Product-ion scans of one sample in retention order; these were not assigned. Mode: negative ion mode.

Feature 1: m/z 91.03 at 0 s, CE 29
58.96 , 1 | 90.72 , 1000

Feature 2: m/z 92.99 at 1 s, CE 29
73.05 , 1 | 90.04 , 1 | 92.84 , 1000

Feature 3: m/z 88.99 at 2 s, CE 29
88.74 , 1000

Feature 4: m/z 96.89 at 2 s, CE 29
52.62 , 41 | 96.69 , 1000

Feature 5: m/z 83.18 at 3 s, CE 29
82.84 , 1000

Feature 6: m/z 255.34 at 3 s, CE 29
112.90 , 28 | 124.76 , 21 | 153.89 , 21 | 156.21 , 55 | 170.96 , 32 | 172.92 , 20 | 194.04 , 35 | 209.20 , 79 | 210.58 , 80 | 221.91 , 53 | 223.48 , 50 | 225.99 , 43 | 227.84 , 39 | 234.23 , 57 | 237.12 , 294 | 241.41 , 124 | 255.29 , 1000

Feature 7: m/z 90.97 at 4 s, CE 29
90.01 , 71 | 90.89 , 1000

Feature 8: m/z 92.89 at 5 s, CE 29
58.96 , 1 | 92.73 , 1000

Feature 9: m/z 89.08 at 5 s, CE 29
87.79 , 40 | 88.73 , 1000

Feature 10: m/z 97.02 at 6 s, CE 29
52.71 , 32 | 96.69 , 1000

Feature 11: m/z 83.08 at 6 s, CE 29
81.67 , 11 | 82.75 , 1000

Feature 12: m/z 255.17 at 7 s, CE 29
135.11 , 33 | 191.15 , 68 | 204.24 , 28 | 208.92 , 63 | 211.19 , 37 | 213.22 , 24 | 225.05 , 32 | 226.12 , 27 | 227.13 , 70 | 235.73 , 66 | 236.44 , 116 | 237.16 , 214 | 238.02 , 133 | 245.47 , 67 | 255.12 , 1000

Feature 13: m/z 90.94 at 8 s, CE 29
70.96 , 1 | 72.92 , 1 | 90.67 , 1000

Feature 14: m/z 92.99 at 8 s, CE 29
60.95 , 1 | 92.84 , 1000

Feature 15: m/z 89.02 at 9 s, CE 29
87.79 , 41 | 88.80 , 1000

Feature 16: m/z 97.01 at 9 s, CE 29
52.68 , 49 | 96.63 , 1000

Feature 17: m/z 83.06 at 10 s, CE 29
82.79 , 1000

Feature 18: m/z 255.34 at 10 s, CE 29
113.71 , 22 | 150.91 , 20 | 195.03 , 29 | 198.15 , 36 | 199.75 , 40 | 210.86 , 322 | 212.64 , 15 | 225.25 , 27 | 230.94 , 87 | 236.31 , 263 | 237.24 , 349 | 238.28 , 45 | 241.49 , 100 | 255.40 , 1000

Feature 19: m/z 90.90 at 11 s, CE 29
88.91 , 2 | 90.65 , 1000

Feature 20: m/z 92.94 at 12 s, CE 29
91.87 , 52 | 92.90 , 1000

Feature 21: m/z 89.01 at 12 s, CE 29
58.91 , 1 | 70.90 , 2 | 88.80 , 1000

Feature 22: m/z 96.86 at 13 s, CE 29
52.71 , 29 | 96.81 , 1000

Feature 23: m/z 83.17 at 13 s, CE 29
82.72 , 1000

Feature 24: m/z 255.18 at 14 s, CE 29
181.00 , 84 | 193.11 , 28 | 194.19 , 40 | 209.18 , 52 | 209.97 , 60 | 211.07 , 58 | 212.16 , 100 | 222.30 , 96 | 236.20 , 122 | 237.00 , 282 | 238.16 , 84 | 255.32 , 1000

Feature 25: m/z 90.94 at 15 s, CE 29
90.04 , 44 | 90.74 , 1000

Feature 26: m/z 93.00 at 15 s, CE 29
58.99 , 1 | 72.89 , 1 | 92.78 , 1000

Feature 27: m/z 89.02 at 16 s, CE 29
87.97 , 65 | 88.75 , 1000

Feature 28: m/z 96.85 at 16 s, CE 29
52.66 , 27 | 96.80 , 1000

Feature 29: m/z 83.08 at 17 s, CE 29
82.83 , 1000

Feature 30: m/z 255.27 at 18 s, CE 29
151.03 , 28 | 178.95 , 14 | 192.06 , 43 | 209.31 , 45 | 211.01 , 101 | 211.92 , 65 | 223.18 , 40 | 226.17 , 71 | 231.88 , 13 | 237.18 , 332 | 238.28 , 102 | 241.76 , 23 | 244.41 , 72 | 255.13 , 1000

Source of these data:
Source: Nicotiana tabacum
Material: leaf
Method: LC-MS negative ion mode, Thermo LTQ
Strain: White Burley
Study: M-CMV infected Nicotiana tabacum
Accession: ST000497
